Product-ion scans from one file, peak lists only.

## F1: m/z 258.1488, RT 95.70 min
258.1488 1000
